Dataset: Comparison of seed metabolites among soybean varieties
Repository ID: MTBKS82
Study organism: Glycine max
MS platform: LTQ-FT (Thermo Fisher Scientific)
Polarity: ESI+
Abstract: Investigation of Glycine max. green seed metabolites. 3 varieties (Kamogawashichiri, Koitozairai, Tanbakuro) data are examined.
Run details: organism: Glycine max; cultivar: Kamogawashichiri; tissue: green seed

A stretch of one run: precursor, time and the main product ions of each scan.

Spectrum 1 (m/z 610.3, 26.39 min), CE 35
peaks = [(397.3, 100), (448.2, 86), (398.3, 26), (577.3, 23), (449.4, 18), (195.1, 15), (365.2, 11), (436.2, 10), (236.2, 8), (578.3, 8), (368.2, 8), (366.4, 6), (450.3, 4), (395.4, 4), (224.3, 3), (399.3, 3), (434.3, 3), (174.1, 2), (592.4, 2), (579.3, 2), (337.3, 2)]

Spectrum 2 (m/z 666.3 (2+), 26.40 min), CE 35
peaks = [(503.0, 100), (593.0, 79), (540.7, 64), (847.0, 62), (1084.8, 61), (647.2, 46), (649.4, 39), (847.6, 35), (415.6, 34), (1086.2, 29), (517.3, 26), (775.3, 25), (938.4, 25), (1023.0, 24), (309.3, 24), (542.4, 24), (939.3, 22), (758.9, 22), (921.8, 21), (273.2, 21), (229.0, 21), (937.1, 21), (583.4, 20), (533.7, 20), (497.0, 20), (519.5, 19), (602.2, 19), (607.6, 18)]

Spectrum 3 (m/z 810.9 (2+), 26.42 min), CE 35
peaks = [(736.6, 100), (680.5, 35), (679.9, 34), (737.6, 22), (1164.6, 18), (788.2, 17), (666.1, 17), (722.7, 13), (793.5, 12), (1165.6, 11), (1065.5, 9), (1221.7, 8), (1222.7, 6), (727.6, 6), (994.5, 5), (723.5, 5), (1066.6, 4), (667.1, 3), (681.5, 3), (308.2, 3), (789.0, 3), (1166.6, 3), (671.4, 2), (728.5, 2)]

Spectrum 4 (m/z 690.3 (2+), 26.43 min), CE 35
peaks = [(959.5, 100), (894.9, 36), (659.6, 25), (343.3, 25), (423.6, 25), (672.1, 24), (594.5, 24), (616.6, 23), (1070.9, 23), (813.1, 22), (608.5, 21), (1054.2, 20), (764.7, 18), (958.5, 17), (653.4, 17), (249.2, 17), (1035.5, 16), (673.7, 16), (351.5, 15), (813.9, 13), (674.5, 12), (960.5, 11), (429.2, 11), (583.4, 10), (305.0, 10), (540.6, 9), (566.5, 8), (412.5, 6)]

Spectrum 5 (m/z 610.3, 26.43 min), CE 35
peaks = [(397.3, 100), (448.3, 95), (577.4, 25), (449.3, 23), (398.3, 20), (195.2, 15), (436.3, 13), (365.3, 12), (578.3, 10), (368.1, 10), (236.2, 9), (399.3, 5), (366.3, 4), (450.4, 3), (395.3, 3), (592.4, 3), (437.4, 3), (224.2, 3), (174.2, 3), (348.2, 3), (404.3, 2), (435.6, 2), (434.3, 2), (369.3, 2)]

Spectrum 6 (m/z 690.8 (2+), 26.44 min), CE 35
peaks = [(959.1, 100), (813.3, 57), (752.5, 32), (960.3, 29), (617.3, 22), (1090.9, 22), (814.2, 21), (439.3, 16), (527.1, 16), (617.9, 16), (441.5, 15), (359.0, 13), (511.8, 12), (585.0, 12), (841.9, 10), (246.0, 10), (624.8, 10), (529.4, 9), (477.4, 9), (518.9, 9), (609.1, 9), (520.7, 8), (592.2, 8), (618.6, 8), (895.5, 8), (533.5, 8), (482.9, 7), (366.9, 7)]

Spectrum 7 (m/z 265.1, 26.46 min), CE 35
peaks = [(247.1, 100)]

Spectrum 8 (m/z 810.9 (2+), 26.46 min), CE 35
peaks = [(736.7, 100), (679.9, 42), (680.6, 36), (1164.5, 21), (737.6, 20), (666.1, 18), (788.1, 17), (1165.6, 10), (1065.6, 10), (722.4, 9), (793.3, 9), (1221.6, 8), (723.2, 7), (1222.6, 6), (666.9, 6), (1066.5, 5), (681.5, 5), (994.5, 5), (728.1, 4), (1166.7, 4), (794.2, 4), (788.9, 4), (1223.6, 3), (727.5, 3), (995.5, 3), (671.2, 3), (308.2, 2), (456.3, 2)]

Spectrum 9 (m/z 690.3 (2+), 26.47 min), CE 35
peaks = [(959.1, 100), (289.0, 20), (617.0, 19), (1091.1, 13), (813.0, 13), (895.2, 12), (638.8, 11), (1053.0, 9), (566.6, 8), (579.3, 8), (474.4, 7), (455.2, 7), (1017.4, 7), (275.2, 6), (813.9, 6), (599.6, 6), (671.0, 6), (1072.1, 6), (779.4, 6), (1166.7, 6), (814.5, 5), (241.0, 5), (650.7, 5), (1035.2, 5), (960.1, 5), (527.6, 5), (421.2, 5), (283.3, 5)]

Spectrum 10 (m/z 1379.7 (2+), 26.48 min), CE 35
peaks = [(1233.4, 100), (615.5, 68), (439.4, 50), (1298.2, 33), (457.4, 30), (895.0, 29), (621.2, 24), (583.4, 21), (597.5, 21), (599.7, 20), (823.5, 20), (423.7, 19), (1334.9, 19), (495.5, 19), (1307.0, 18), (613.3, 17), (742.1, 16), (1360.0, 15), (596.7, 14), (841.1, 14), (735.5, 12), (1652.5, 11), (404.0, 11), (548.7, 11), (579.4, 11), (728.2, 9), (1070.3, 8), (643.3, 7)]

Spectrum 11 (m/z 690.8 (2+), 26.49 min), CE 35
peaks = [(813.3, 100), (959.1, 88), (960.2, 86), (814.3, 81), (1071.1, 56), (895.0, 36), (440.3, 33), (527.5, 31), (617.1, 30), (672.2, 27), (1091.3, 26), (763.8, 24), (797.4, 24), (597.4, 22), (289.1, 20), (1071.9, 20), (567.4, 17), (1052.8, 15), (421.0, 15), (945.1, 14), (343.4, 14), (305.2, 14), (620.8, 13), (877.2, 12), (288.4, 12), (439.4, 12), (1092.4, 10), (435.3, 10)]

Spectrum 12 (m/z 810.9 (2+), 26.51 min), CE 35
peaks = [(736.6, 100), (680.1, 69), (1164.5, 22), (666.1, 20), (788.1, 20), (737.6, 18), (1165.6, 12), (681.1, 12), (722.5, 11), (1065.5, 11), (793.2, 10), (723.2, 9), (1221.7, 7), (727.7, 6), (1066.5, 5), (794.1, 5), (994.5, 5), (789.1, 4), (1166.7, 4), (1222.6, 4), (308.1, 3), (666.9, 3), (667.7, 2), (672.2, 2), (538.3, 2), (995.4, 2), (714.5, 2), (456.3, 2)]

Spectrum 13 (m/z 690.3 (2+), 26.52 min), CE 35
peaks = [(958.9, 100), (813.2, 98), (617.7, 36), (1091.0, 33), (616.8, 29), (421.0, 25), (814.1, 25), (877.0, 22), (288.8, 22), (633.0, 22), (960.0, 21), (527.3, 21), (895.2, 20), (1070.8, 18), (457.2, 17), (658.5, 17), (535.9, 17), (671.4, 17), (859.2, 15), (941.0, 15), (597.2, 14), (638.2, 14), (650.6, 14), (651.4, 14), (945.1, 14), (518.1, 12), (442.2, 11), (1072.6, 11)]

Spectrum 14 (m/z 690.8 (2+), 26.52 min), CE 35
peaks = [(959.1, 100), (813.1, 96), (814.0, 62), (960.2, 48), (1071.0, 41), (421.0, 28), (1092.1, 24), (797.2, 23), (895.0, 21), (289.1, 19), (617.0, 19), (228.9, 16), (615.3, 15), (403.3, 14), (896.0, 13), (343.3, 11), (633.1, 11), (373.4, 10), (944.9, 10), (634.0, 10), (527.2, 9), (389.2, 9), (439.9, 8), (672.6, 8), (439.0, 8), (528.2, 7), (600.1, 7), (941.1, 7)]

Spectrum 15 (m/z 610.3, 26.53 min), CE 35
peaks = [(397.3, 100), (448.3, 97), (449.3, 34), (577.3, 24), (398.3, 23), (195.2, 15), (368.3, 13), (365.1, 12), (236.3, 12), (436.3, 11), (578.4, 11), (366.2, 6), (396.4, 5), (450.2, 4), (399.3, 3), (593.4, 3), (224.1, 3), (354.3, 3), (592.4, 3), (434.3, 2), (437.3, 2), (369.3, 2), (579.5, 2), (395.3, 2), (174.2, 2)]

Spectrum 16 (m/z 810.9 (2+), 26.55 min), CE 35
peaks = [(736.6, 100), (679.8, 38), (680.6, 25), (1164.6, 20), (737.6, 20), (788.0, 14), (722.6, 14), (666.2, 13), (1065.6, 9), (792.8, 8), (793.6, 8), (1165.6, 8), (1221.7, 7), (728.1, 5), (1222.7, 5), (994.6, 4), (681.6, 4), (1166.6, 4), (671.2, 4), (538.4, 3), (1066.6, 3), (667.0, 3), (788.9, 2), (1067.5, 2), (780.1, 2), (794.6, 2)]

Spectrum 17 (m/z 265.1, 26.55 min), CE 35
peaks = [(247.1, 100), (238.1, 4)]

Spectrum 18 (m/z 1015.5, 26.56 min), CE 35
peaks = [(599.3, 100), (423.4, 90), (581.3, 87), (441.3, 73), (617.1, 42), (406.9, 41), (865.3, 28), (389.1, 18), (966.5, 15), (405.6, 13), (847.2, 11), (371.2, 9), (979.0, 8), (365.6, 7), (776.8, 7), (748.8, 6), (883.4, 6), (731.6, 6), (539.6, 5), (961.5, 5), (537.6, 5), (361.3, 5), (582.8, 5), (442.2, 5), (307.2, 5), (425.3, 5), (863.2, 4), (635.0, 4)]

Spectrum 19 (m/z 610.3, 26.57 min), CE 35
peaks = [(397.2, 100), (448.3, 92), (577.3, 28), (398.3, 26), (449.3, 21), (195.1, 15), (436.3, 13), (368.3, 12), (578.4, 10), (365.2, 10), (236.3, 7), (366.3, 5), (437.2, 5), (399.2, 4), (174.1, 3), (395.3, 3), (434.3, 3), (224.3, 3), (450.3, 3), (404.3, 3), (591.3, 2), (592.3, 2), (369.2, 2), (579.4, 2), (593.4, 2), (381.3, 2)]

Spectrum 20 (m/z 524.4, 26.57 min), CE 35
peaks = [(506.5, 100), (184.1, 89), (505.9, 35), (507.5, 30), (504.4, 21), (185.2, 5), (510.9, 3)]

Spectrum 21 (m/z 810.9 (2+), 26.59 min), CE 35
peaks = [(736.7, 100), (680.1, 65), (1164.6, 19), (722.6, 18), (1165.6, 14), (737.6, 14), (788.1, 13), (665.9, 12), (1221.6, 11), (681.1, 10), (666.6, 8), (1065.5, 8), (793.3, 6), (789.1, 6), (1222.7, 5), (727.5, 5), (1066.6, 4), (994.5, 4), (1166.6, 4), (308.2, 4), (723.5, 4), (794.0, 3), (456.2, 3), (728.2, 3), (1223.6, 3), (995.7, 2), (679.2, 2), (609.4, 2)]

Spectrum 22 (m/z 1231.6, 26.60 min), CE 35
peaks = [(1085.3, 100), (581.4, 92), (923.3, 87), (423.5, 72), (725.1, 51), (743.0, 40), (567.1, 39), (760.9, 35), (617.2, 32), (922.7, 29), (405.4, 25), (599.4, 24), (779.1, 19), (441.4, 18), (1084.6, 15), (598.7, 13), (585.0, 10), (731.1, 9), (729.0, 6), (747.4, 6), (548.9, 6), (907.0, 5), (563.4, 5), (746.5, 4), (1069.2, 4), (381.2, 4), (892.8, 4), (743.9, 3)]

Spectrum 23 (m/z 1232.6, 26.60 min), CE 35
peaks = [(1085.2, 100), (923.1, 91), (581.5, 53), (423.4, 53), (725.1, 37), (761.2, 31), (566.9, 27), (743.2, 26), (760.5, 23), (617.1, 21), (1086.4, 19), (599.3, 17), (924.2, 17), (582.4, 13), (584.8, 13), (779.2, 11), (742.6, 11), (405.3, 11), (747.2, 10), (424.3, 10), (726.2, 9), (598.6, 8), (568.0, 7), (731.1, 7), (762.1, 7), (1084.5, 7), (744.1, 6), (1069.2, 6)]

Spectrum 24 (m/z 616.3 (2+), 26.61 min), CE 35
peaks = [(462.1, 100), (543.0, 51), (923.1, 39), (535.0, 35), (453.2, 28), (747.2, 26), (372.0, 18), (275.4, 10), (364.9, 9), (585.1, 9), (454.1, 8), (760.7, 8), (454.8, 8), (284.1, 7), (381.1, 6), (924.2, 5), (309.1, 5), (386.9, 5), (567.1, 5), (779.1, 5), (365.9, 5), (292.7, 4), (405.3, 4), (543.7, 4), (598.2, 3), (535.9, 3), (446.9, 3), (423.3, 3)]

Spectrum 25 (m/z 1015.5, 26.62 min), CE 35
peaks = [(581.3, 100), (599.3, 80), (406.8, 73), (441.3, 70), (423.5, 57), (405.4, 42), (883.2, 34), (440.4, 30), (960.3, 24), (966.2, 22), (635.2, 18), (967.2, 13), (365.7, 12), (608.9, 12), (713.6, 11), (864.5, 11), (531.5, 10), (823.4, 10), (618.4, 9), (847.3, 9), (865.2, 9), (747.6, 8), (311.5, 7), (731.7, 7), (968.3, 7), (590.7, 7), (953.3, 6), (377.2, 6)]

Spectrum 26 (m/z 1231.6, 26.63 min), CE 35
peaks = [(1085.2, 100), (423.4, 73), (581.4, 54), (761.0, 44), (922.8, 40), (725.1, 39), (742.9, 29), (923.4, 27), (567.2, 23), (405.4, 23), (599.3, 22), (617.3, 16), (779.2, 14), (747.2, 12), (585.3, 10), (441.3, 8), (731.0, 5), (1069.0, 5), (584.7, 5), (616.6, 4), (905.1, 4), (907.2, 3), (725.9, 3), (1086.2, 2), (924.9, 2), (440.6, 2)]

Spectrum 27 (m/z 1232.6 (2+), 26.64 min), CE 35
peaks = [(1085.1, 100), (923.1, 73), (581.3, 64), (423.3, 55), (761.0, 43), (725.2, 42), (1086.2, 35), (599.2, 27), (617.0, 27), (567.1, 27), (743.2, 23), (924.1, 21), (405.4, 17), (779.1, 15), (582.3, 13), (1069.0, 12), (424.4, 11), (762.0, 11), (441.3, 11), (726.3, 10), (585.3, 10), (584.7, 10), (747.3, 10), (742.5, 9), (731.0, 9), (744.1, 7), (724.6, 7), (907.0, 7)]

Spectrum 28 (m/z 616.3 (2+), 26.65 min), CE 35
peaks = [(462.1, 100), (543.0, 54), (923.1, 53), (535.0, 44), (453.0, 23), (747.1, 22), (372.1, 20), (453.9, 18), (275.2, 17), (284.1, 14), (365.1, 13), (381.0, 11), (373.9, 11), (760.9, 10), (585.1, 9), (924.4, 8), (543.7, 8), (567.0, 6), (598.6, 6), (487.2, 6), (462.7, 5), (467.2, 5), (309.0, 5), (549.2, 5), (535.7, 5), (386.9, 4), (507.9, 4), (441.1, 4)]

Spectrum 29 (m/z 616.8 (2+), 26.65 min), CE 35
peaks = [(462.0, 100), (543.1, 70), (535.2, 61), (923.1, 42), (462.6, 40), (453.2, 29), (372.2, 29), (747.2, 24), (543.8, 23), (924.2, 22), (365.2, 16), (454.1, 14), (760.9, 10), (748.3, 9), (447.0, 9), (585.0, 7), (275.1, 7), (366.3, 7), (284.1, 6), (380.9, 6), (779.2, 6), (487.4, 6), (309.0, 5), (381.5, 5), (598.6, 5), (363.3, 4), (444.0, 4), (292.9, 4)]

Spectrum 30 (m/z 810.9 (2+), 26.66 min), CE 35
peaks = [(737.1, 100), (680.1, 97), (736.4, 95), (1164.6, 36), (722.7, 28), (788.2, 25), (666.6, 17), (1165.6, 17), (681.1, 14), (1065.6, 14), (1221.6, 12), (665.9, 12), (793.2, 11), (789.1, 10), (1066.6, 9), (1222.6, 9), (727.7, 7), (994.5, 7), (671.5, 6), (1166.7, 6), (723.5, 4), (538.5, 4), (995.5, 4), (794.1, 4), (456.2, 3), (308.2, 3), (713.7, 3), (1223.6, 3)]
